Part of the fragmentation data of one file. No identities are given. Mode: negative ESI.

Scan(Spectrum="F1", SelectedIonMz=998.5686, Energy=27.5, ions={772.832: 1000, 311.889: 895, 686.088: 859, 248.233: 808, 86.949: 772, 83.066: 757, 284.812: 732})

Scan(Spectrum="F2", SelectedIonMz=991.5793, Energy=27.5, ions={474.262: 1000, 277.217: 925, 78.959: 321, 196.038: 128, 475.266: 84, 140.012: 66, 278.221: 59, 152.996: 29, 214.048: 29, 122.001: 11})

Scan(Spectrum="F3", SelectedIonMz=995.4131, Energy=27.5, ions={249.149: 1000, 122.037: 295, 191.108: 253, 176.084: 228, 149.061: 220, 248.142: 156, 453.213: 123, 189.092: 73, 190.100: 72, 173.097: 55, 250.153: 52, 263.128: 46, 151.077: 44, 205.087: 44, 134.037: 43, 177.092: 40, 179.108: 30, 150.069: 29, 135.045: 26, 162.069: 26, 163.076: 25, 281.139: 24})

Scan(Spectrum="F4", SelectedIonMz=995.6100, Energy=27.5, ions={279.233: 1000, 476.278: 914, 78.959: 284, 196.038: 96, 477.281: 82, 280.236: 67, 140.012: 63, 214.048: 24, 152.996: 21, 122.001: 10})

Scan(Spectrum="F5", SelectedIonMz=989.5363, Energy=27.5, ions={507.273: 1000, 279.233: 824, 481.257: 783, 152.996: 606, 78.959: 497, 245.043: 269, 253.217: 111, 508.276: 82, 171.006: 69, 280.237: 56, 227.033: 55, 482.260: 55, 96.970: 43, 116.928: 16, 150.980: 10})

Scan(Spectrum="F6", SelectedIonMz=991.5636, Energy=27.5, ions={315.196: 1000, 397.135: 199, 277.217: 82, 316.199: 66, 415.146: 61, 71.014: 25, 101.024: 24, 89.024: 22, 675.358: 22, 235.082: 14, 113.025: 12, 125.024: 11, 398.138: 10})

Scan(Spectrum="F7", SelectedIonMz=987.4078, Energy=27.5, ions={176.084: 1000, 265.144: 973, 191.108: 508, 149.061: 82, 122.037: 60, 266.148: 59, 469.208: 56, 177.088: 44, 161.061: 42, 148.053: 39, 205.087: 32, 135.045: 28, 429.213: 28, 71.014: 27, 134.037: 25, 192.111: 23, 96.960: 20, 229.123: 19, 190.100: 18, 73.030: 15, 162.069: 14, 163.076: 14})

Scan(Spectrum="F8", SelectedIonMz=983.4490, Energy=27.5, ions={335.222: 1000, 336.226: 78, 101.024: 44, 73.029: 40, 349.238: 36, 71.014: 27, 539.287: 20, 377.233: 18, 83.014: 13})

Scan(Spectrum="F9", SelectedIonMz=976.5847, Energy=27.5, ions={737.432: 1000, 932.480: 936, 505.723: 866, 413.800: 818})

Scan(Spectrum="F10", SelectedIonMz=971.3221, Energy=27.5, ions={96.960: 1000, 455.102: 804, 146.037: 193, 179.071: 133, 164.048: 123, 456.105: 76, 79.957: 71, 161.061: 60, 95.952: 49, 275.023: 47, 122.976: 23, 80.965: 20, 150.033: 13, 165.056: 12})

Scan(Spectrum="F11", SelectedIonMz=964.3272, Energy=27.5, ions={439.107: 1000, 96.960: 694, 79.957: 363, 440.110: 136, 95.952: 101, 110.976: 47, 424.083: 38, 137.024: 18, 259.028: 15, 141.958: 13})

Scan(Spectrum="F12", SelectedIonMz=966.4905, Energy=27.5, ions={209.118: 1000, 71.014: 502, 78.959: 473, 450.461: 428, 760.055: 427, 80.965: 425, 737.679: 385, 191.055: 383, 198.805: 356, 142.146: 355, 89.967: 340, 180.792: 330, 101.025: 329})

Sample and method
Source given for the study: Helianthus annuus
MS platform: Q Exactive
Project: Reference metabolome of Helianthus annuus, several tissues, redundant spectra removed
